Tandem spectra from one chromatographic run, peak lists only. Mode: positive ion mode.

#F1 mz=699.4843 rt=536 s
S, 33-100%: m/z 699.4836
W, 0-8%: m/z 99.0836 117.0928 384.3392 401.2468 505.3444 697.4707 697.9650

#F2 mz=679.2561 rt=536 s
S, 33-100%: m/z 337.1082 365.1404
M, 8-33%: m/z 366.1429
W, 0-8%: m/z 108.0877 117.0915 137.1082 157.1229 175.1359 338.1104 367.1477 677.4363

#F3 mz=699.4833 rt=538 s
S, 33-100%: m/z 699.4838
W, 0-8%: m/z 117.0944 175.1355 233.1770 331.2117 337.1051 349.1885 389.2532 447.2932 505.3399 621.4234 696.9696 697.4651

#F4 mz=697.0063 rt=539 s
S, 33-100%: m/z 117.0908 175.1365 215.1506 337.1043 389.2519 447.2961 505.3408 563.3795 621.4250 680.4859 693.4642 694.4636 695.4628

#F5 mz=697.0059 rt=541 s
S, 33-100%: m/z 117.0912 384.3293 401.3528 563.3847
M, 8-33%: m/z 175.1320 186.1256 233.1755 331.2137 337.1126 349.1866 389.2527 447.2942 505.3408 621.4381 679.4838 693.4704 694.4836 695.4733

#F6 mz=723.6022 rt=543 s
S, 33-100%: m/z 723.6082
M, 8-33%: m/z 721.5022
W, 0-8%: m/z 337.0996 365.1437

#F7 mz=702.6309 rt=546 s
S, 33-100%: m/z 384.3288 401.3578 699.4822 699.9829
M, 8-33%: m/z 355.3062 365.1388 385.3321 402.3586 665.6014 666.6060 698.9719 700.4850 700.9807
W, 0-8%: m/z 117.0707 117.0923 131.0857 337.1111 667.6138

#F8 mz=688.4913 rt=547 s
S, 33-100%: m/z 684.9604 685.4663
M, 8-33%: m/z 115.0761 117.0911 311.1878 387.2423 445.2833 447.2982 503.3192 505.3380 685.9666 686.4587
W, 0-8%: m/z 157.1246 185.1174 253.1391 337.1058 563.3790 662.4569

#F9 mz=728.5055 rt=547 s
S, 33-100%: m/z 728.5032
W, 0-8%: m/z 117.0912 175.1304 337.1044 447.2912 505.3380 724.4736 724.9713 725.4717

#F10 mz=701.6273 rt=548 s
S, 33-100%: m/z 384.3297 401.3574 698.4742 698.9745 699.4792 699.9851
M, 8-33%: m/z 355.3033 365.1424 385.3346 402.3592 417.3492 665.6021 666.6143
W, 0-8%: m/z 108.0882 117.0939 337.1071 356.3018 667.6184

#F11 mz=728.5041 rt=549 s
S, 33-100%: m/z 728.5043
W, 0-8%: m/z 117.0926 157.1065 186.1287 233.1743 389.2537 447.2956 505.3420 563.3851 564.3834 621.4167 679.4678 724.9763 725.4782 725.9711

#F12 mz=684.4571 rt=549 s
S, 33-100%: m/z 684.4615
M, 8-33%: m/z 364.3609 365.1417 366.1417 381.3880 382.3880 645.6394 646.6402 680.9518 681.4436
W, 0-8%: m/z 100.1126 295.0124 337.1157 365.3572 367.1439 387.2393 647.6395 661.9601

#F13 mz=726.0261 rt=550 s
S, 33-100%: m/z 117.0913 389.2540 447.3005 505.3344 723.4006 723.6088 724.4732
M, 8-33%: m/z 99.0799 157.1075 175.1333 233.1769 313.2016 331.2162 337.1072 448.3031 563.3801 621.4251 724.4053

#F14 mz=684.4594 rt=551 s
S, 33-100%: m/z 381.3843 684.4625
M, 8-33%: m/z 337.1080 365.1404 366.1420 382.3922 645.6327 646.6358 681.4459
W, 0-8%: m/z 115.0742 338.1137 364.3589 367.1373 661.4614 662.4642 680.9423 681.9529

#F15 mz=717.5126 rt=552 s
S, 33-100%: m/z 115.0765 117.0923 175.1346 233.1779 313.1996 331.2111 389.2538 447.2980 505.3401 563.3801 621.4245 679.4692
M, 8-33%: m/z 157.1229 186.1252 448.3008 503.3254 564.3863 622.4260

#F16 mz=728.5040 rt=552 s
S, 33-100%: m/z 728.5034
W, 0-8%: m/z 117.0910 175.1336 186.1267 233.1761 337.1067 389.2589 447.2982 505.3345 563.3840 564.3821 621.4227 679.4508 725.4783

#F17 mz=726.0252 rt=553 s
S, 33-100%: m/z 117.0929 337.1068 389.2550 447.2993 505.3398 563.3837 621.4252 679.4664 723.3922 724.4947
M, 8-33%: m/z 157.1068 175.1362 186.1254 233.1757 313.2007 338.1167 445.2809 723.6102

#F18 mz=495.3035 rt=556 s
S, 33-100%: m/z 494.5693 495.3039
M, 8-33%: m/z 495.5766
W, 0-8%: m/z 494.4843

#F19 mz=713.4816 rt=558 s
S, 33-100%: m/z 713.4799
M, 8-33%: m/z 115.0763 117.0913 337.1079 387.2405 711.4344
W, 0-8%: m/z 87.0457 97.0650 175.1373 389.2581 445.2809 447.2924 503.3233 505.3438 561.3701 563.3776 690.4828 710.4232

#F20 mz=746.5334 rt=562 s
S, 33-100%: m/z 117.0920 175.1339 186.1261 233.1773 389.2539 447.2953 505.3390 563.3814 621.4227 679.4675 737.5100
M, 8-33%: m/z 99.0815 157.1236 313.2014 331.2122 448.3015 622.4303 680.4661

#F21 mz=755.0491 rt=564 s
S, 33-100%: m/z 117.0901 157.1050 175.1356 186.1255 389.2552 447.2919 505.3408 563.3754 621.4213
M, 8-33%: m/z 99.0811 302.2188 331.2289 337.1107 506.3453 561.3691 622.4268 679.4833 737.5089

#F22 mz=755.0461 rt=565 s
S, 33-100%: m/z 115.0771 117.0902 175.1346 233.1781 389.2579 447.2941 505.3422 563.3871 621.4361 679.4678 737.5049
M, 8-33%: m/z 157.1034 186.1289 273.6938 331.2078 448.2990 503.3245 753.4697

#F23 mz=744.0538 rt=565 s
S, 33-100%: m/z 115.0761 117.0919 175.1345 233.1769 389.2537 447.2965 505.3388 563.3813 621.4188 679.4642 737.5067
M, 8-33%: m/z 157.1036 186.1271 313.2047 331.2110 387.2407 448.3034 503.3238

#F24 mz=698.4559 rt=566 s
S, 33-100%: m/z 698.4570
W, 0-8%: m/z 101.0632 337.1128 384.3278 675.9502

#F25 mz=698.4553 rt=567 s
S, 33-100%: m/z 698.4556
M, 8-33%: m/z 384.3291
W, 0-8%: m/z 101.0599 337.1116 665.6194 675.4609 675.9604 676.4573

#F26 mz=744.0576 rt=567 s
S, 33-100%: m/z 115.0768 117.0915 175.1348 389.2558 447.2949 505.3383 563.3799 621.4243 742.5012
M, 8-33%: m/z 157.1022 233.1794 313.2007 331.2112 445.2767 503.3237 561.3680 679.4666 737.5097

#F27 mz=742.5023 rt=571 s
S, 33-100%: m/z 742.4998
W, 0-8%: m/z 115.0734 117.0920 157.1209 175.1362 311.1906 329.2011 337.1127 387.2446 389.2292 389.2533 445.2786 447.2933 467.3126 505.3372 563.3829 679.4626 719.5024

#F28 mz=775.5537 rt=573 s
S, 33-100%: m/z 117.0922 175.1342 389.2551 447.2970 505.3387 563.3824 621.4236 679.4674 737.5090
M, 8-33%: m/z 115.0762 157.1040 157.1241 186.1259 233.1769 313.2009 331.2111 390.2580 448.2993

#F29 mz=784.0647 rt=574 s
S, 33-100%: m/z 117.0917 157.1251 175.1346 186.1266 389.2532 447.2933 505.3417 563.3810 621.4261 679.4670
M, 8-33%: m/z 115.0750 273.1876 331.2092 337.0982 445.2767 622.4344 737.5129 738.5106

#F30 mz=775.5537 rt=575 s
S, 33-100%: m/z 115.0759 117.0922 157.1049 175.1340 186.1251 233.1794 313.2020 331.2126 389.2549 447.2959 505.3392 563.3812 621.4233 679.4625 737.5071
M, 8-33%: m/z 157.1226 564.3813 622.4250

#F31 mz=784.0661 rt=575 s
S, 33-100%: m/z 117.0901 157.1052 175.1330 186.1253 233.1774 331.2203 337.1058 389.2533 447.2975 505.3372 563.3795 621.4237 679.4692 680.4741 737.5060
M, 8-33%: m/z 99.0814 115.0753 445.2787

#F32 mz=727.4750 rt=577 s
S, 33-100%: m/z 727.4786
W, 0-8%: m/z 704.4840

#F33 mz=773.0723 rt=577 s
S, 33-100%: m/z 99.0806 115.0762 117.0919 157.1040 157.1228 175.1347 233.1766 331.2090 389.2526 445.2794 447.2972 503.3210 505.3386 563.3823 621.4193 679.4644 737.5073 771.5226

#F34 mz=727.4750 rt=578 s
S, 33-100%: m/z 727.4758
W, 0-8%: m/z 417.2434 704.9776 725.4996

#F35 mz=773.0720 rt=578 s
S, 33-100%: m/z 115.0752 117.0912 175.1343 389.2542 447.2953 505.3346 563.3770 621.4236 679.4625 771.5236
M, 8-33%: m/z 157.1045 157.1228 186.1251 233.1787 331.2140 387.2371 445.2809 737.5137

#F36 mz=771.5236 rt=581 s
S, 33-100%: m/z 771.5197
M, 8-33%: m/z 117.0927 175.1363 387.2370 447.2958 505.3366 621.4272
W, 0-8%: m/z 115.0769 157.1270 186.1237 233.1756 313.1987 389.2512 445.2796 563.3821 677.4507 679.4625 737.5074

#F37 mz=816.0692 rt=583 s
S, 33-100%: m/z 816.0676
W, 0-8%: m/z 157.1235 337.1051 389.2480 447.2981 505.3349 563.3826 621.4142 679.4707 737.5133 795.5567 814.5604

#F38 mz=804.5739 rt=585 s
S, 33-100%: m/z 117.0919 157.1045 175.1338 186.1252 233.1768 313.2008 331.2099 389.2557 447.2962 505.3376 563.3837 621.4208 679.4637 737.5088 795.5513
M, 8-33%: m/z 157.1218 564.3818 622.4274

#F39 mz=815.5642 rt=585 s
S, 33-100%: m/z 815.5662
W, 0-8%: m/z 117.0922 157.1032 175.1332 215.1460 337.1091 389.2517 390.2567 447.2925 505.3350 563.3759 621.4254 679.4657 680.4636 737.4977 795.5670

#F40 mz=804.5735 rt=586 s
S, 33-100%: m/z 115.0767 117.0919 157.1052 175.1343 186.1265 233.1777 389.2532 447.2952 505.3360 563.3818 621.4262 679.4664 737.5056 795.5521
M, 8-33%: m/z 157.1216 215.1465 445.2803 561.3646

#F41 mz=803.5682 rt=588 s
S, 33-100%: m/z 115.0763 117.0921 157.1080 175.1338 186.1245 389.2541 447.2963 505.3383 563.3776 621.4189 679.4629 737.5084 795.5500
M, 8-33%: m/z 233.1770 331.2091 445.2813 800.5425 801.0464

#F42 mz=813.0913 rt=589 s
S, 33-100%: m/z 117.0917 175.1343 186.1297 337.1088 389.2514 447.2995 505.3460 563.3809 565.4011 621.4274 795.5543
M, 8-33%: m/z 313.2009 679.4849 737.5074

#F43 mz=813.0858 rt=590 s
S, 33-100%: m/z 117.0922 157.1031 337.1066 505.3424 621.4241
M, 8-33%: m/z 115.0778 175.1222 389.2473 447.3048 563.3837 679.4589 680.4661 737.5039

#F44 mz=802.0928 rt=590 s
S, 33-100%: m/z 115.0757 117.0915 175.1334 233.1762 389.2535 447.2956 505.3366 563.3818 621.4246 679.4659 737.5068 800.5408
M, 8-33%: m/z 157.1039 157.1217 186.1263 313.1993 331.2140 795.5500

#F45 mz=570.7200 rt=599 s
S, 33-100%: m/z 570.7202
W, 0-8%: m/z 174.0722 175.0715 204.0970 232.1195 249.0620 261.1312 365.1491

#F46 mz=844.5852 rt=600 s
S, 33-100%: m/z 844.5867
W, 0-8%: m/z 117.0919 157.1228 186.1243 337.1061 389.2486 505.3369 563.3810 621.4188 679.4560 680.4653 738.5368 795.5604 842.6045

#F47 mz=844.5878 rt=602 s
S, 33-100%: m/z 844.5873
W, 0-8%: m/z 337.1139 389.2588 448.3016 505.3361 563.3868 564.3749 621.4311 679.4630 737.5204 842.5807 843.0729

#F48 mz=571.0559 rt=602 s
S, 33-100%: m/z 571.0540
W, 0-8%: m/z 174.0748 175.0721 211.0307 232.1136 261.1342 337.1007 481.2330 490.0142

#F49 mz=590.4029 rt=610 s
S, 33-100%: m/z 590.4023
W, 0-8%: m/z 117.0911 155.0812 174.0717 175.0696 175.0896 175.1342 203.0922 247.0461 262.1352 337.1075 389.2557 447.2980 505.3247 563.3844 587.5626 588.5633

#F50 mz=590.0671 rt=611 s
S, 33-100%: m/z 590.0691
W, 0-8%: m/z 154.0596 155.0781 174.0737 175.0655 183.0717 203.0945 232.1144 233.1135 249.0651 261.1347 262.1386 365.1515 389.2558 447.2948 539.2758 559.0347

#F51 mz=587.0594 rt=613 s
S, 33-100%: m/z 558.0197
M, 8-33%: m/z 115.0759 155.0788 174.0704 175.0731 203.0901 232.1151 233.1120 261.1348 313.2095 409.2690 447.2970 455.9880 475.9887 505.3355 559.0224
W, 0-8%: m/z 154.0571 262.1327

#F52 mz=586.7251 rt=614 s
S, 33-100%: m/z 558.0210
M, 8-33%: m/z 117.0898 155.0790 174.0708 175.0689 203.0949 204.0925 232.1147 233.1178 261.1364 313.2007 389.2479 409.7749 447.2938 455.9835 475.9944 505.3383 559.0240

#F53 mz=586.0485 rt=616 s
S, 33-100%: m/z 438.2909 447.2952 558.0195
M, 8-33%: m/z 115.0744 174.0736 313.2020 351.2300 371.2431 380.2458 380.7472 389.2524 409.2704 409.7707 438.7925 467.3176 467.8159 496.3232 559.0177

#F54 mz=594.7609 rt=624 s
S, 33-100%: m/z 87.0441 108.0867 115.0757 117.0917 137.1078 157.1226 175.1337 389.2503 447.2956 505.3393 563.3744
M, 8-33%: m/z 99.0801 166.1300 233.1769 291.2194 313.2006 331.2100 503.3192

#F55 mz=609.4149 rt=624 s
S, 33-100%: m/z 609.4147
W, 0-8%: m/z 99.0818 115.0732 117.0934 174.0734 203.0948 232.1156 233.1141 249.0674 261.1371 331.2108 365.1424 389.2552 409.2700 447.2982 467.3059 505.3354 563.3750

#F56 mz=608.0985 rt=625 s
S, 33-100%: m/z 174.0722 175.0732 175.1338 203.0949 232.1119 233.1152 249.0647 261.1360 389.2543 409.2659 496.3281 505.3306 563.3826
M, 8-33%: m/z 117.0915 247.0515 438.2888 447.2919 597.3159

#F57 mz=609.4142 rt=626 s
S, 33-100%: m/z 609.4146
W, 0-8%: m/z 117.0910 155.0785 174.0735 175.0730 203.0963 204.0944 232.1133 249.0654 251.0683 261.1282 307.1050 389.2532 438.2819 447.2915 481.2337 496.3295 505.3421

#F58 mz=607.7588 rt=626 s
S, 33-100%: m/z 155.0797 174.0732 203.0936 232.1159 261.1346 290.1604 389.2548 447.2975
M, 8-33%: m/z 117.0925 175.0739 175.1367 186.1329 204.0945 233.1116 307.1021 467.3073 505.3374 563.3828

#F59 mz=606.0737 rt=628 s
S, 33-100%: m/z 99.0805 117.0897 174.0732 175.1349 203.0957 232.1150 351.2288 380.2463 380.7478 389.2527 390.2543 409.7674 438.7950 447.2958 467.3120 467.8113 496.3331 603.4038

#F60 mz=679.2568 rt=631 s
S, 33-100%: m/z 337.1067 365.1375
M, 8-33%: m/z 366.1409
W, 0-8%: m/z 270.8672 288.8852 338.1163 367.1437 677.4175

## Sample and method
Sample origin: Homo sapiens
Instrument: maXis
Study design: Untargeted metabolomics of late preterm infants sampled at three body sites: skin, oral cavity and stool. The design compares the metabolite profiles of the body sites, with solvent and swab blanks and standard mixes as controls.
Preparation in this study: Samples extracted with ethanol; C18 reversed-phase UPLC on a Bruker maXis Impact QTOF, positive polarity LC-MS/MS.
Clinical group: healthy late preterm infant
Material: skin swab
Method: C18 RP-UPLC maXis Impact positive mode
